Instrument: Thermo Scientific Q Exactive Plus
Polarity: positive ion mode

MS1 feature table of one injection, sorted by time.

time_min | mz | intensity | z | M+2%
0.83 | 224.112 | 1.4e6 | - | -
0.83 | 336.139 | 1.2e6 | - | -
0.83 | 373.171 | 1.1e6 | - | -
0.83 | 278.123 | 1.1e6 | - | -
0.83 | 291.129 | 1.0e6 | - | -
0.83 | 361.207 | 9.2e5 | - | -
0.83 | 216.098 | 8.3e5 | - | -
0.83 | 174.039 | 6.4e5 | - | -
0.84 | 306.129 | 4.2e6 | - | -
0.84 | 260.196 | 3.8e6 | - | -
0.84 | 125.071 | 3.7e6 | - | -
0.84 | 228.098 | 3.7e6 | - | -
0.84 | 347.155 | 3.6e6 | - | -
0.84 | 364.134 | 3.5e6 | - | -
0.84 | 370.171 | 3.4e6 | - | -
0.84 | 392.129 | 3.3e6 | - | -
0.84 | 320.145 | 3.3e6 | - | -
0.84 | 162.076 | 3.3e6 | - | -
0.84 | 361.171 | 3.2e6 | - | -
0.84 | 195.123 | 2.7e6 | - | -
0.84 | 391.145 | 2.7e6 | - | -
0.84 | 128.070 | 2.7e6 | - | -
0.84 | 213.087 | 2.5e6 | - | -
0.84 | 136.062 | 2.5e6 | - | -
0.84 | 378.113 | 2.5e6 | - | -
0.84 | 288.118 | 2.5e6 | - | -
0.84 | 111.055 | 2.4e6 | - | -
0.84 | 280.138 | 2.3e6 | - | -
0.84 | 152.054 | 2.2e6 | - | -
0.84 | 344.156 | 2.1e6 | - | -
0.84 | 119.083 | 2.0e6 | - | -
0.84 | 206.102 | 1.9e6 | - | -
0.84 | 381.150 | 1.6e6 | - | -
0.84 | 224.128 | 1.5e6 | - | -
0.84 | 507.156 | 1.4e6 | - | -
0.84 | 218.102 | 1.2e6 | - | -
0.84 | 363.150 | 1.2e6 | - | -
0.84 | 216.626 | 1.1e6 | - | -
0.84 | 95.060 | 1.0e6 | - | -
0.84 | 177.076 | 9.9e5 | - | -
0.84 | 143.081 | 9.8e5 | - | -
0.84 | 274.103 | 9.2e5 | - | -
0.84 | 295.095 | 8.9e5 | - | -
0.84 | 126.055 | 8.8e5 | - | -
0.84 | 114.055 | 8.6e5 | - | -
0.84 | 448.202 | 8.1e5 | - | -
0.84 | 318.129 | 6.3e5 | - | -
0.84 | 96.044 | 5.9e5 | - | -
0.85 | 290.134 | 4.3e6 | - | -
0.85 | 318.165 | 3.2e6 | - | -
0.85 | 124.039 | 3.2e6 | - | -
0.85 | 245.076 | 3.1e6 | - | -
0.85 | 362.155 | 2.8e6 | - | -
0.85 | 348.176 | 2.6e6 | - | -
0.85 | 186.087 | 2.6e6 | - | -
0.85 | 375.223 | 2.5e6 | - | -
0.85 | 405.161 | 2.5e6 | - | -
0.85 | 188.091 | 2.4e6 | - | -
0.85 | 434.187 | 1.9e6 | - | -
0.85 | 359.155 | 1.9e6 | - | -
0.85 | 409.170 | 1.7e6 | - | -
0.85 | 376.171 | 1.6e6 | - | -
0.85 | 312.129 | 1.3e6 | - | -
0.85 | 368.145 | 1.2e6 | - | -
0.85 | 489.230 | 1.1e6 | - | -
0.85 | 241.079 | 9.5e5 | - | -
0.85 | 253.118 | 9.4e5 | - | -
0.85 | 524.195 | 9.4e5 | - | -
0.85 | 490.213 | 8.0e5 | - | -
0.85 | 115.039 | 7.2e5 | - | -
0.85 | 140.034 | 7.2e5 | - | -
0.86 | 98.984 | 4.0e6 | - | -
0.86 | 279.100 | 2.0e6 | - | -
0.86 | 359.090 | 8.3e5 | - | -
0.88 | 113.000 | 9.9e5 | - | -
0.88 | 132.095 | 8.2e5 | - | -
0.90 | 133.099 | 1.8e6 | - | -
0.90 | 636.270 | 1.4e6 | - | -
0.90 | 272.160 | 1.1e6 | - | -
0.90 | 267.133 | 1.1e6 | - | -
0.90 | 488.233 | 1.1e6 | - | -
0.90 | 359.228 | 7.7e5 | - | -
0.90 | 395.166 | 7.0e5 | - | -
0.90 | 168.123 | 6.9e5 | - | -
0.90 | 87.093 | 6.2e5 | - | -
0.90 | 188.055 | 6.0e5 | - | -
0.90 | 189.052 | 5.3e5 | - | -
0.91 | 151.096 | 2.6e6 | - | -
0.91 | 281.149 | 1.5e6 | - | -
0.91 | 201.037 | 1.4e6 | - | -
0.91 | 296.170 | 1.4e6 | - | -
0.91 | 281.113 | 1.3e6 | - | -
0.91 | 295.128 | 1.3e6 | - | -
0.91 | 282.191 | 1.2e6 | - | -
0.91 | 247.111 | 1.1e6 | - | -
0.91 | 798.322 | 9.8e5 | - | -
0.91 | 127.050 | 9.7e5 | - | -
0.91 | 165.076 | 8.8e5 | - | -
0.91 | 203.031 | 7.3e5 | - | -
0.91 | 221.091 | 6.3e5 | - | -
0.91 | 282.154 | 5.2e5 | - | -
0.91 | 252.095 | 5.2e5 | - | -
0.91 | 332.181 | 4.8e5 | - | -
0.93 | 364.153 | 1.3e6 | - | -
0.93 | 182.102 | 9.4e5 | - | -
0.93 | 249.126 | 7.0e5 | - | -
0.94 | 101.023 | 1.5e6 | - | -
0.94 | 223.107 | 9.3e5 | - | -
0.95 | 231.084 | 2.8e6 | 1 | -
0.95 | 217.104 | 1.7e6 | - | -
0.95 | 191.091 | 1.0e6 | - | -
0.95 | 291.086 | 9.9e5 | - | -
0.97 | 114.091 | 4.2e6 | - | -
0.97 | 195.122 | 2.5e6 | - | -
0.97 | 245.063 | 7.8e5 | - | -
0.97 | 226.128 | 5.7e5 | - | -
0.97 | 243.134 | 5.4e5 | - | -
0.99 | 209.102 | 8.6e5 | - | -
0.99 | 103.054 | 8.1e5 | - | -
1.01 | 121.084 | 9.6e5 | - | -
1.01 | 231.170 | 7.2e5 | - | -
1.01 | 240.180 | 5.7e5 | - | -
1.03 | 98.512 | 2.7e6 | - | -
1.03 | 113.964 | 1.5e6 | - | -
1.03 | 182.029 | 1.0e6 | - | -
1.14 | 172.977 | 6.2e5 | - | -
1.23 | 141.958 | 6.9e5 | - | -
1.23 | 182.985 | 4.9e5 | - | -
1.23 | 159.969 | 4.8e5 | - | -
1.25 | 846.307 | 1.0e6 | 1 | -
1.25 | 487.164 | 1.0e6 | - | -
1.25 | 255.145 | 9.2e5 | - | -
1.25 | 505.175 | 5.8e5 | - | -
1.26 | 160.133 | 2.8e6 | - | -
1.26 | 97.028 | 2.5e6 | - | -
1.26 | 85.028 | 2.3e6 | - | -
1.26 | 325.113 | 1.9e6 | 1 | -
1.26 | 130.097 | 1.4e6 | - | -
1.26 | 277.103 | 1.4e6 | - | -
1.26 | 276.119 | 1.3e6 | - | -
1.26 | 176.128 | 1.1e6 | - | -
1.26 | 306.129 | 1.1e6 | - | -
1.26 | 121.032 | 9.8e5 | - | -
1.26 | 123.055 | 8.6e5 | - | -
1.26 | 222.112 | 8.3e5 | - | -
1.26 | 256.081 | 8.2e5 | - | -
1.26 | 378.114 | 7.3e5 | - | -
1.26 | 320.108 | 7.1e5 | - | -
1.26 | 649.217 | 5.1e5 | - | -
1.27 | 175.108 | 3.9e6 | - | -
1.27 | 203.102 | 3.8e6 | - | -
1.27 | 244.093 | 3.7e6 | - | -
1.27 | 116.070 | 3.5e6 | 1 | -
1.27 | 219.097 | 3.4e6 | - | -
1.27 | 144.102 | 3.4e6 | - | -
1.27 | 173.092 | 3.3e6 | - | -
1.27 | 102.055 | 3.3e6 | - | -
1.27 | 321.129 | 3.2e6 | - | -
1.27 | 188.115 | 3.0e6 | 2 | -
1.27 | 141.066 | 2.5e6 | - | -
1.27 | 140.034 | 2.3e6 | - | -
1.27 | 213.123 | 2.3e6 | - | -
1.27 | 201.087 | 2.0e6 | - | -
1.27 | 188.092 | 2.0e6 | - | -
1.27 | 145.133 | 1.9e6 | - | -
1.27 | 233.113 | 1.8e6 | - | -
1.27 | 186.118 | 1.7e6 | - | -
1.27 | 170.081 | 1.6e6 | - | -
1.27 | 176.055 | 1.5e6 | - | -
1.27 | 370.171 | 1.5e6 | - | -
1.27 | 215.139 | 1.4e6 | - | -
1.27 | 174.076 | 1.4e6 | - | -
1.27 | 274.092 | 1.3e6 | - | -
1.27 | 106.050 | 1.3e6 | - | -
1.27 | 130.086 | 1.3e6 | - | -
1.27 | 112.039 | 1.2e6 | - | -
1.27 | 184.060 | 1.2e6 | - | -
1.27 | 334.160 | 1.1e6 | - | -
1.27 | 364.135 | 1.1e6 | - | -
1.27 | 309.075 | 1.1e6 | - | -
1.27 | 128.070 | 1.1e6 | - | -
1.27 | 362.155 | 9.3e5 | - | -
1.27 | 107.070 | 9.0e5 | - | -
1.27 | 361.171 | 8.9e5 | - | -
1.27 | 103.039 | 8.6e5 | - | -
1.27 | 212.139 | 8.3e5 | - | -
1.27 | 375.223 | 8.2e5 | - | -
1.27 | 226.128 | 8.2e5 | - | -
1.27 | 297.108 | 8.1e5 | - | -
1.27 | 240.109 | 8.1e5 | - | -
1.27 | 186.076 | 8.0e5 | - | -
1.27 | 449.223 | 7.9e5 | - | -
1.27 | 89.060 | 7.7e5 | - | -
1.27 | 288.155 | 7.7e5 | - | -
1.27 | 283.129 | 7.2e5 | - | -
1.27 | 116.053 | 7.1e5 | - | -
1.27 | 156.065 | 7.1e5 | - | -
1.27 | 114.055 | 7.0e5 | - | -
1.27 | 158.045 | 6.9e5 | - | -
1.27 | 349.135 | 6.9e5 | - | -
